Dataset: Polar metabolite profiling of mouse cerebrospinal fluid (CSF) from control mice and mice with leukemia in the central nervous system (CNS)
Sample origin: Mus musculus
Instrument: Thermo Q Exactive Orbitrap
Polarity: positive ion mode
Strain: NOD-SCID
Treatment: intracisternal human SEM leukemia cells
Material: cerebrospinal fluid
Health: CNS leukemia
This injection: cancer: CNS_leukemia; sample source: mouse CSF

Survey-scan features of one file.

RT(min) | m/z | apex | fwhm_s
7.49 | 366.139 | 3.8e5 | 64
7.49 | 241.034 | 3.8e5 | 13
7.49 | 230.077 | 3.4e5 | 19
7.49 | 112.087 | 3.1e5 | 22
7.49 | 238.092 | 2.7e5 | 22
7.49 | 75.093 | 2.5e5 | 22
7.49 | 96.081 | 2.1e5 | 11
7.52 | 300.071 | 1.7e6 | 21
7.52 | 212.102 | 1.5e6 | 19
7.52 | 367.049 | 6.8e5 | 8
7.52 | 357.081 | 6.6e5 | 17
7.52 | 289.072 | 4.9e5 | 13
7.52 | 116.107 | 4.5e5 | 73
7.52 | 215.175 | 3.9e5 | 13
7.52 | 133.069 | 3.1e5 | 22
7.54 | 130.067 | 1.4e6 | 14
7.54 | 166.050 | 1.3e6 | 18
7.54 | 286.139 | 7.7e5 | 14
7.54 | 219.134 | 5.2e5 | 14
7.54 | 213.123 | 5.2e5 | 65
7.54 | 412.144 | 4.2e5 | 16
7.54 | 235.100 | 2.9e5 | 14
7.54 | 117.138 | 2.8e5 | 18
7.57 | 179.081 | 2.2e6 | 18
7.57 | 285.058 | 1.2e6 | 22
7.57 | 165.054 | 1.1e6 | 13
7.57 | 365.118 | 1.1e6 | 25
7.57 | 336.164 | 1.1e6 | 19
7.57 | 113.034 | 9.2e5 | 18
7.57 | 231.170 | 8.7e5 | 18
7.57 | 454.176 | 8.1e5 | 11
7.57 | 327.070 | 7.9e5 | 14
7.57 | 156.074 | 7.2e5 | 11
7.57 | 123.044 | 4.1e5 | 13
7.57 | 120.044 | 3.8e5 | 19
7.57 | 196.071 | 3.7e5 | 21
7.57 | 294.053 | 3.2e5 | 14
7.57 | 113.023 | 3.1e5 | 29
7.57 | 144.096 | 3.0e5 | 10
7.57 | 383.137 | 2.6e5 | 14
7.57 | 420.149 | 2.3e5 | 16
7.60 | 136.076 | 1.1e6 | 13
7.60 | 127.076 | 7.5e5 | 13
7.60 | 197.044 | 7.1e5 | 32
7.60 | 173.044 | 4.8e5 | 25
7.60 | 173.081 | 3.3e5 | 13
7.60 | 192.077 | 3.3e5 | 27
7.60 | 112.095 | 2.2e5 | 18
7.60 | 260.123 | 2.2e5 | 22
7.60 | 183.029 | 2.2e5 | 11
7.62 | 102.128 | 1.8e6 | 92
7.62 | 247.165 | 1.3e6 | 19
7.62 | 227.055 | 8.3e5 | 33
7.62 | 377.088 | 7.9e5 | 18
7.62 | 194.117 | 6.2e5 | 89
7.62 | 155.034 | 3.8e5 | 25
7.62 | 390.139 | 3.5e5 | 19
7.65 | 189.095 | 3.6e5 | 14
7.65 | 399.070 | 2.6e5 | 10
7.70 | 273.107 | 2.0e6 | 41
7.70 | 130.159 | 9.1e5 | 83
7.70 | 106.090 | 3.5e5 | 13
7.70 | 209.044 | 3.4e5 | 32
7.73 | 422.195 | 2.2e6 | 40
7.73 | 189.078 | 4.5e5 | 13
7.73 | 134.081 | 4.2e5 | 35
7.73 | 106.082 | 4.0e5 | 16
7.73 | 190.084 | 3.8e5 | 16
7.73 | 238.072 | 3.7e5 | 19
7.73 | 185.044 | 2.9e5 | 18
7.73 | 90.091 | 2.5e5 | 13
7.76 | 285.071 | 6.4e5 | 67
7.76 | 201.050 | 5.7e5 | 32
7.76 | 293.105 | 5.6e5 | 60
7.76 | 177.087 | 5.4e5 | 65
7.76 | 283.128 | 4.4e5 | 30
7.76 | 392.287 | 3.8e5 | 67
7.76 | 203.055 | 3.7e5 | 30
7.76 | 178.050 | 3.5e5 | 25
7.76 | 171.149 | 3.1e5 | 67
7.76 | 154.069 | 3.0e5 | 13
7.76 | 145.170 | 3.0e5 | 67
7.76 | 422.145 | 2.8e5 | 14
7.78 | 217.154 | 3.8e5 | 16
7.78 | 426.102 | 2.9e5 | 27
7.78 | 210.196 | 2.5e5 | 21
7.81 | 162.105 | 1.3e6 | 18
7.81 | 162.118 | 8.8e5 | 18
7.81 | 232.129 | 7.4e5 | 29
7.81 | 208.060 | 5.5e5 | 51
7.81 | 162.168 | 3.3e5 | 19
7.84 | 224.112 | 4.2e5 | 24
7.84 | 126.102 | 4.1e5 | 29
7.86 | 162.119 | 1.5e6 | 16
7.86 | 246.108 | 1.2e6 | 21
7.86 | 581.071 | 8.1e5 | 25
7.86 | 89.034 | 7.5e5 | 14
7.86 | 163.109 | 7.2e5 | 19
7.86 | 200.103 | 6.9e5 | 38
7.86 | 162.121 | 4.6e5 | 18
7.86 | 244.092 | 4.0e5 | 46
7.86 | 582.066 | 2.9e5 | 19
7.86 | 303.090 | 2.8e5 | 21
7.89 | 145.069 | 3.0e5 | 21
7.92 | 345.092 | 4.0e5 | 40
7.92 | 168.069 | 2.6e5 | 29
7.94 | 230.027 | 1.5e6 | 32
7.94 | 402.102 | 4.0e5 | 32
7.94 | 236.014 | 3.4e5 | 32
7.94 | 110.024 | 3.1e5 | 22
7.94 | 231.061 | 2.8e5 | 11
7.94 | 379.086 | 2.6e5 | 17
7.94 | 274.139 | 2.4e5 | 22
7.97 | 629.009 | 1.6e6 | 19
7.97 | 144.102 | 9.7e5 | 18
7.97 | 290.159 | 6.4e5 | 27
7.97 | 190.034 | 6.4e5 | 43
7.97 | 296.072 | 6.0e5 | 41
8.00 | 306.117 | 1.2e6 | 62
8.00 | 203.139 | 1.2e6 | 19
8.00 | 318.118 | 8.8e5 | 40
8.00 | 403.097 | 7.3e5 | 40
8.00 | 123.040 | 7.0e5 | 62
8.00 | 273.118 | 6.6e5 | 21
8.00 | 406.133 | 6.1e5 | 40
8.00 | 135.076 | 6.0e5 | 32
8.00 | 246.144 | 5.1e5 | 18
8.00 | 244.100 | 5.0e5 | 17
8.00 | 403.084 | 3.5e5 | 35
8.00 | 341.154 | 3.4e5 | 25
8.00 | 302.134 | 3.2e5 | 43
8.00 | 314.134 | 3.2e5 | 33
8.00 | 352.086 | 3.2e5 | 16
8.00 | 254.113 | 2.8e5 | 27
8.00 | 284.123 | 2.6e5 | 10
8.00 | 138.076 | 2.5e5 | 19
8.02 | 299.123 | 7.7e5 | 25
8.02 | 208.045 | 7.0e5 | 43
8.02 | 109.076 | 4.0e5 | 64
8.02 | 172.024 | 3.7e5 | 22
8.02 | 236.055 | 3.6e5 | 17
8.02 | 235.128 | 3.5e5 | 37
8.02 | 172.108 | 2.9e5 | 18
8.02 | 270.096 | 2.5e5 | 30
8.05 | 396.149 | 3.0e5 | 22
8.05 | 363.139 | 2.8e5 | 14
8.08 | 339.139 | 1.2e6 | 16
8.08 | 253.102 | 1.1e6 | 33
8.08 | 105.104 | 7.7e5 | 17
8.08 | 104.110 | 7.6e5 | 21
8.08 | 104.079 | 5.1e5 | 16
8.08 | 188.103 | 4.4e5 | 25
8.08 | 165.058 | 4.3e5 | 27
8.08 | 253.110 | 4.1e5 | 48
8.08 | 428.274 | 3.4e5 | 64
8.08 | 368.154 | 3.4e5 | 25
8.08 | 112.076 | 3.1e5 | 11
8.08 | 323.144 | 3.1e5 | 40
8.08 | 408.149 | 2.4e5 | 30
8.10 | 230.113 | 2.0e6 | 44
8.10 | 265.111 | 1.7e6 | 33
8.10 | 389.118 | 1.1e6 | 30
8.10 | 194.084 | 6.4e5 | 73
8.10 | 317.047 | 6.1e5 | 25
8.10 | 164.067 | 5.9e5 | 46
8.10 | 318.128 | 5.9e5 | 19
8.10 | 172.133 | 5.9e5 | 89
8.10 | 249.079 | 4.4e5 | 24
8.10 | 157.133 | 3.9e5 | 68
8.10 | 373.075 | 2.7e5 | 25
8.13 | 104.110 | 1.0e6 | 19
8.13 | 267.118 | 5.3e5 | 21
8.13 | 436.144 | 2.9e5 | 21
8.15 | 329.061 | 2.0e6 | 11
8.15 | 194.056 | 7.5e5 | 14
8.15 | 336.128 | 5.3e5 | 75
8.15 | 351.043 | 4.4e5 | 10
8.15 | 119.089 | 2.9e5 | 24
8.18 | 262.128 | 1.8e6 | 21
8.18 | 398.129 | 1.3e6 | 14
8.18 | 182.100 | 1.2e6 | 25
8.18 | 408.179 | 1.2e6 | 21
8.18 | 74.098 | 6.0e5 | 10
8.18 | 194.066 | 5.5e5 | 14
8.18 | 157.049 | 5.1e5 | 24
8.18 | 104.102 | 4.8e5 | 19
8.18 | 312.091 | 4.4e5 | 27
8.18 | 281.133 | 4.1e5 | 24
8.18 | 374.119 | 4.0e5 | 11
8.18 | 147.029 | 3.2e5 | 30
8.18 | 332.144 | 2.4e5 | 11
8.21 | 212.055 | 1.3e6 | 19
8.21 | 127.039 | 1.1e6 | 19
8.21 | 237.108 | 7.5e5 | 33
8.21 | 342.081 | 5.9e5 | 81
8.21 | 151.079 | 5.2e5 | 29
8.21 | 175.060 | 3.6e5 | 16
8.21 | 248.123 | 3.6e5 | 43
8.21 | 431.383 | 2.3e5 | 13
8.23 | 316.102 | 2.3e6 | 24
